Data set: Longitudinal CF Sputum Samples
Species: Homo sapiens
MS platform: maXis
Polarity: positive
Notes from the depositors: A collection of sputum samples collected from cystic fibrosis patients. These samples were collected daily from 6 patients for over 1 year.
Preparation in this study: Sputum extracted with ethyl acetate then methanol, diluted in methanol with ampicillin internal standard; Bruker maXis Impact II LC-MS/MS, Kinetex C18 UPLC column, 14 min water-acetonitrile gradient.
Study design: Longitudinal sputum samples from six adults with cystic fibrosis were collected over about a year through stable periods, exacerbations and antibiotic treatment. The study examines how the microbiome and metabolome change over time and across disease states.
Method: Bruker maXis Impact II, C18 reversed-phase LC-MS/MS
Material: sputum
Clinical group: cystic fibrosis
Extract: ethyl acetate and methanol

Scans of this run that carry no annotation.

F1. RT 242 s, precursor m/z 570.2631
110.0720	53
185.1691	50
201.0856	63
201.1229	54
213.1608	63
215.1386	46
227.1760	65
229.1542	82
297.1886	57
325.1832	100
326.1948	64
438.2679	80
472.2044	46
511.2555	53

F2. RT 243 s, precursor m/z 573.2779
86.1011	35
120.0844	28
132.1028	39
159.0775	39
185.1665	23
203.1391	53
215.1031	35
215.1405	33
245.1262	51
283.1378	72
290.1741	35
330.1285	100
385.1694	23
396.2251	35

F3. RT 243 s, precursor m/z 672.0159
120.0828	15
136.0793	8
166.0886	8
263.1376	100
264.1415	16
295.1796	13
323.1675	32
342.2177	9
357.1764	10
533.3000	9
585.3057	16
669.3151	7
669.3668	8
670.3954	12

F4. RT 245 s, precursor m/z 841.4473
350.2284	14
362.1496	20
723.9600	15
738.9202	16
739.4504	16
802.4134	37
831.9406	15
832.4664	14
837.4250	13
838.4437	35
838.9263	14
839.4047	40
839.5106	33
841.4426	100

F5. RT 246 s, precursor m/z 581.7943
120.0827	27
136.0774	31
159.0923	49
187.0873	35
229.1526	23
237.1215	35
246.1245	100
247.1407	67
274.1154	59
300.1539	28
346.2111	67
347.2228	31
403.1616	31
453.2321	28

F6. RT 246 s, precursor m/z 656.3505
120.0826	57
136.0782	25
201.1227	21
230.0752	33
233.1611	21
262.1190	21
265.1227	22
300.1566	23
349.1468	81
364.1519	31
377.1488	100
413.2350	26
557.8533	23
654.3018	31

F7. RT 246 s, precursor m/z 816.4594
159.0900	11
215.1418	12
272.1766	21
315.1657	20
428.2466	19
483.2276	11
501.2438	20
596.3081	14
614.3263	30
615.3268	13
699.4126	10
727.4012	13
728.4149	11
816.4568	100

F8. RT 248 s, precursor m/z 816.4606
272.1754	32
297.1568	19
300.1693	19
315.1647	27
428.2468	24
483.2339	13
501.2471	29
517.2972	17
586.3339	18
596.3168	32
614.3281	43
615.3291	14
727.4093	24
816.4596	100

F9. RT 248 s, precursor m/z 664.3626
217.0826	26
229.1543	16
231.1662	16
245.0770	100
246.0780	19
344.1455	41
401.1579	21
549.7783	19
557.3829	27
558.3770	16
587.2374	15
605.8164	27
606.3268	20
664.3593	77

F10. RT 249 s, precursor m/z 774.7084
159.0936	14
231.1705	11
286.1711	9
568.7815	9
613.3259	10
633.3325	11
727.3551	9
768.3591	8
770.9251	15
771.3633	10
771.4346	18
772.0737	9
772.4315	19
774.7047	100

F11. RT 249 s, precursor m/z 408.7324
86.1003	14
130.0679	18
159.0939	27
170.0616	19
187.0857	20
200.1380	12
202.0816	15
203.1413	17
255.1525	22
256.1083	14
272.1740	100
273.1775	18
297.1541	14
300.1681	31

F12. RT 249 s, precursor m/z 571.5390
86.1004	68
172.0726	50
185.1650	100
199.1795	40
213.1607	57
217.1337	31
227.1757	50
229.1535	36
245.1276	36
258.1457	39
271.1381	36
339.2036	33
340.2555	44
362.2034	98

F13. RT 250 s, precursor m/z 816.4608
272.1744	40
300.1690	32
315.1650	38
400.2538	23
428.2499	38
483.2336	20
501.2442	37
517.2938	20
586.3343	27
596.3157	33
614.3271	52
615.3293	19
727.4135	28
816.4609	100

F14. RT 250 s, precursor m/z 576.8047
120.0828	63
219.1493	100
220.1543	13
245.1310	11
247.1425	38
300.1561	11
361.1872	11
362.2050	31
363.2092	7
417.2421	9
476.2133	11
564.3107	30
565.3113	11
576.8033	33

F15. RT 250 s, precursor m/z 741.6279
86.1009	10
101.0751	11
187.1452	100
188.1431	12
215.1383	27
217.1120	7
244.0902	7
369.1678	7
413.2351	9
513.2856	7
736.8783	8
737.1237	10
738.3387	8
741.6240	54

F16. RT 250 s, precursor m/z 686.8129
136.0764	81
159.0902	23
187.0697	36
297.1260	39
450.2002	38
453.2263	26
538.7556	26
582.2705	34
593.7800	66
594.2809	50
607.2269	24
677.8013	28
678.3005	27
686.8100	100

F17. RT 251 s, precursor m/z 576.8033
86.1002	19
120.0835	45
217.1372	27
219.1507	100
229.1537	29
245.1273	35
247.1434	47
300.1560	38
362.2054	68
363.2116	35
476.2093	27
503.2707	20
564.3143	35
576.8014	28

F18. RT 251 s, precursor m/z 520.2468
110.0736	7
120.0845	8
136.0780	16
192.1042	4
235.1199	19
237.1235	100
238.1263	18
257.1400	6
263.1388	30
265.1155	18
285.1353	12
382.1854	13
400.1595	5
497.2093	7

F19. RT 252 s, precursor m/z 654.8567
120.0837	65
185.1641	45
207.1121	21
213.1595	59
214.1611	22
229.1225	26
233.1628	100
234.1676	23
261.1615	35
312.2292	38
341.2182	23
413.2368	32
417.7117	23
526.3290	23

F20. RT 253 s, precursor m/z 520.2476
120.0837	14
136.0786	13
166.0627	8
192.1011	7
207.1249	6
235.1181	31
237.1236	100
238.1246	14
257.1400	9
263.1387	40
265.1168	29
285.1332	16
382.1859	14
400.1657	6

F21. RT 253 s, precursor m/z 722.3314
120.0838	13
136.0772	16
212.1030	17
229.1552	15
258.1070	19
263.1371	14
359.1749	20
393.1726	13
574.2766	19
693.8660	15
695.3547	13
712.7372	16
719.4089	17
722.3278	100

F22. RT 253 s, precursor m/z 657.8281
120.0823	42
215.1400	32
228.1374	43
233.1668	100
245.1871	37
261.1570	38
282.1404	33
312.2234	42
413.2357	53
428.2464	32
431.2530	34
498.3329	43
526.3246	74
654.3356	31

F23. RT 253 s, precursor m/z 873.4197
231.0617	11
256.1623	10
388.0955	36
473.1875	36
474.1910	8
501.1826	51
502.1807	10
509.3084	8
572.2191	100
573.2267	18
643.2595	86
644.2521	25
645.2540	9
756.3412	20

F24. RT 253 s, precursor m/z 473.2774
86.1036	7
110.0705	5
120.0829	8
130.0344	5
130.0671	5
136.0764	5
172.0853	9
173.0777	6
199.1837	5
215.1206	100
216.1283	11
217.1208	6
225.1968	6
243.1186	10

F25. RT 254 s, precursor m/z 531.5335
129.1048	76
136.0793	38
156.0774	100
187.1438	98
211.1772	34
215.1370	51
228.1308	50
229.1499	36
283.1784	38
339.1996	37
417.1725	60
498.3266	35
512.7646	77
513.2612	53

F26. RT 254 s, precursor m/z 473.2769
86.1011	16
102.0389	4
120.0850	6
136.0804	4
144.0872	9
170.0978	4
172.0816	7
199.1787	3
215.1216	100
216.1222	15
217.1178	6
231.1701	7
243.1158	20
244.1172	3

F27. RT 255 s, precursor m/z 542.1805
120.0854	27
243.0920	14
259.1183	41
260.1209	15
275.1113	26
289.1313	11
290.1367	51
291.1369	13
380.1729	21
381.1786	100
382.1808	26
396.1633	28
412.1589	12
542.1786	25

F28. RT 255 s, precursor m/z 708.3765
156.0759	23
187.1058	20
187.1416	24
203.1030	16
215.1378	33
428.2141	43
514.2733	16
541.2999	18
630.3886	14
664.8899	14
706.3283	30
706.3635	21
706.8683	25
708.3763	100

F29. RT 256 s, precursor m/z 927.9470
229.1528	21
554.3041	14
669.3775	23
692.7824	13
700.3657	17
753.4056	15
853.1063	14
923.5960	15
924.0234	19
924.4116	19
925.3868	15
925.4373	25
925.5084	31
927.9454	100

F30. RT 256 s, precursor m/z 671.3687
159.0934	36
214.1184	26
229.1544	29
231.1705	29
263.1400	42
391.7115	28
464.7290	45
465.2284	41
556.9517	53
557.3710	100
558.3781	43
571.2805	25
635.8058	30
636.3113	36

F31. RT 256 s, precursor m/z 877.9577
226.1155	20
373.2094	20
750.3247	20
751.0461	15
754.7985	16
767.8982	19
820.5867	15
832.7260	17
862.8732	18
875.3896	16
875.4719	24
875.5220	20
875.8813	19
877.9650	100

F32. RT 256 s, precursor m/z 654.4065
185.1637	21
200.1395	19
228.1318	24
229.1161	55
263.1377	24
313.2181	19
327.2041	18
341.2188	48
342.1992	100
343.2009	37
434.7651	27
440.2863	34
441.2744	36
652.3317	17

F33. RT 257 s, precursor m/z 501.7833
86.1000	31
159.0936	100
159.1139	33
187.1058	21
203.1400	29
272.1730	30
297.1540	27
300.1724	34
315.1650	38
316.2266	15
369.1999	17
373.1856	75
374.1874	18
483.2393	26

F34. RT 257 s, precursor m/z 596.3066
86.0995	61
120.0851	23
129.1044	20
172.0726	40
185.1661	100
186.1257	20
186.1688	20
213.1589	52
219.0782	24
226.1192	20
271.1420	40
339.2047	47
379.7092	23
515.2310	47

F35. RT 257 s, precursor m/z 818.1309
101.0778	31
120.0823	46
187.1446	100
201.1254	25
244.1369	27
353.1784	40
705.8610	34
761.9109	31
810.8752	56
814.7629	37
815.3912	32
815.4971	29
815.6891	32
818.1266	87

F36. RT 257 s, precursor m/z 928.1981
229.1623	21
557.2066	20
735.0337	16
844.3673	20
909.8781	18
920.7197	18
923.6578	16
924.4421	23
924.5681	22
925.4916	32
925.5855	23
925.9939	18
926.4949	18
928.2015	100

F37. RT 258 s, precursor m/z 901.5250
314.1732	16
356.2195	19
415.2176	39
427.2577	18
487.3154	26
500.3072	32
510.2865	16
528.3039	81
529.2993	17
641.3862	54
725.4122	20
770.4229	40
771.4305	16
901.5230	100

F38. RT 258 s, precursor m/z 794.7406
120.0813	10
159.0794	6
214.1686	7
229.1584	12
237.1298	7
279.1274	9
435.1926	7
528.2905	10
546.2912	9
683.3527	9
762.0452	9
792.1740	8
792.4095	12
794.7391	100

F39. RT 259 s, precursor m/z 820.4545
187.1438	29
231.0922	13
557.3743	14
705.3705	15
761.9081	20
762.4070	20
817.6912	12
817.9017	17
818.0316	15
818.1257	32
818.3759	39
818.4398	13
818.6174	17
820.4468	100

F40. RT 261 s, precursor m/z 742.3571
217.0856	27
233.1657	26
477.2382	22
576.2931	34
675.8299	22
721.3247	27
722.9366	27
723.1403	26
735.1561	26
739.3667	31
739.4192	39
740.4009	44
740.7302	23
742.3531	100

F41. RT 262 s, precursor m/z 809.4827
342.1974	20
558.9649	29
584.3361	31
594.8373	18
651.8770	30
680.4287	20
717.3199	25
717.8267	18
742.9677	22
743.4313	38
773.8680	18
802.7547	19
806.9064	25
809.4859	100

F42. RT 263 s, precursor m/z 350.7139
84.0486	11
101.0727	17
106.0687	49
114.0422	45
160.0433	100
201.1233	75
202.1253	19
213.0643	9
229.1159	18
259.0687	13
261.0979	10
287.0947	10
289.1013	9
305.0974	12

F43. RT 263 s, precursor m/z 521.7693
120.0825	100
121.0863	13
229.1532	13
233.1668	10
249.1200	25
263.1370	11
267.1324	26
279.1697	8
315.1671	10
340.1913	7
388.6987	7
417.2565	17
512.7605	19
513.7623	9

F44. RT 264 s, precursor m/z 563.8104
120.0832	100
155.1210	46
201.1243	56
223.1544	37
251.1516	68
254.1605	52
294.1399	37
302.1736	57
312.1505	99
425.2351	75
433.2304	38
449.2524	55
508.7325	54
548.2727	51

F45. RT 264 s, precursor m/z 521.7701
114.0612	17
120.0828	100
181.0921	18
191.0832	22
206.1245	17
233.1656	27
249.1270	27
263.1402	31
265.1466	30
267.1303	42
279.1691	24
337.1139	23
377.1783	30
417.2535	25

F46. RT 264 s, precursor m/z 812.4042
341.2209	13
342.2202	12
475.2838	18
553.2973	29
571.3069	59
572.2952	15
684.3878	100
685.3917	12
742.5718	14
789.3750	15
804.7591	13
810.4205	29
810.8917	21
812.4009	81

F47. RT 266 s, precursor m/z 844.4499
499.7372	12
677.8573	16
734.3978	16
734.9045	16
735.3980	21
783.9348	25
784.4316	26
784.9432	13
834.4298	25
840.4692	15
841.4075	12
841.4628	13
842.4414	19
844.4417	100

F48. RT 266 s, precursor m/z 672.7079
129.1054	4
173.1304	7
201.1230	4
384.2271	4
527.7994	4
553.3047	3
566.8170	3
567.3015	3
615.8398	4
654.3531	14
655.3634	5
656.3508	3
666.7181	4
672.7062	100

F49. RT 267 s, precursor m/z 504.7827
129.1044	42
159.1138	51
171.0774	18
173.1291	100
174.1314	22
175.1187	21
189.0871	33
201.1234	51
216.1330	21
226.1167	23
244.1292	29
270.1434	43
384.2226	20
476.2816	19

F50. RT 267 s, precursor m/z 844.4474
221.0916	17
229.1534	13
417.7109	23
571.3248	15
677.8551	19
678.3553	12
678.8696	12
734.3937	13
760.7489	13
783.9362	24
842.4162	18
842.5049	23
842.9122	12
844.4434	100

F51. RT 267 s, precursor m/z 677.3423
120.0832	37
174.0892	24
202.0827	34
288.1982	23
331.1349	35
349.1508	100
448.2174	48
564.3101	59
565.3123	15
576.8094	19
668.3268	18
668.8279	22
669.3264	17
677.3397	93

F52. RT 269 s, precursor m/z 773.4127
120.0687	43
136.0783	81
159.0925	55
160.0953	45
417.7118	100
418.2253	35
499.2305	33
499.7652	42
545.2210	34
551.3036	36
633.6822	31
646.3217	34
665.0479	32
773.4102	32

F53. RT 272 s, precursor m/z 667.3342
147.1128	11
173.1290	100
201.1239	42
270.1490	8
288.1573	12
428.2864	35
429.2859	8
589.2935	9
591.3492	26
592.3465	12
645.3380	11
665.0425	14
665.3697	8
665.7108	8

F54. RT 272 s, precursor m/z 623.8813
86.1003	3
187.1446	14
188.1475	8
215.1386	14
243.1354	4
247.1120	15
295.1440	6
357.1770	3
373.7161	3
428.2634	4
507.2954	5
532.6525	3
579.2419	5
622.0272	100

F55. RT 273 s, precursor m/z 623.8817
86.1012	4
118.0874	3
120.0830	3
157.0974	4
187.1445	6
201.1259	3
215.1390	4
247.1108	20
349.6996	3
391.6949	3
527.0469	3
619.1613	3
622.0241	100
622.3629	3

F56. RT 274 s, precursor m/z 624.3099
159.0918	5
185.1662	13
187.1458	4
213.1592	14
230.1514	5
239.1126	4
247.1103	83
248.1144	11
249.1138	9
431.2161	4
501.2469	5
511.2709	5
590.3305	5
622.0294	100

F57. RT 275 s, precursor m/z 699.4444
159.0860	13
211.1455	17
242.1502	11
301.1426	11
455.2564	19
489.3033	20
534.3566	25
573.2969	10
575.3023	11
586.3600	53
587.3663	13
696.3416	16
697.3177	13
699.4423	100

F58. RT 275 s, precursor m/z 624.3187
120.0839	6
132.1043	11
159.0925	5
172.0697	11
185.1662	21
214.1127	5
215.1324	5
243.1500	5
247.1103	41
248.1179	11
339.1980	11
486.4890	5
567.0312	6
622.0254	100

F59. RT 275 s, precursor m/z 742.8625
120.0834	32
136.0762	15
229.1553	28
246.0914	60
333.1181	24
349.1428	20
399.2211	16
462.2750	15
463.1677	19
564.3190	16
579.2587	27
719.6978	15
734.3541	23
742.8598	100

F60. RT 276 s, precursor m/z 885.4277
177.0902	11
258.1058	16
363.1487	15
434.1856	15
499.2653	11
530.2927	11
704.3618	13
796.8736	17
797.3967	17
797.8762	14
832.1112	10
832.9106	24
882.8984	11
885.4319	100
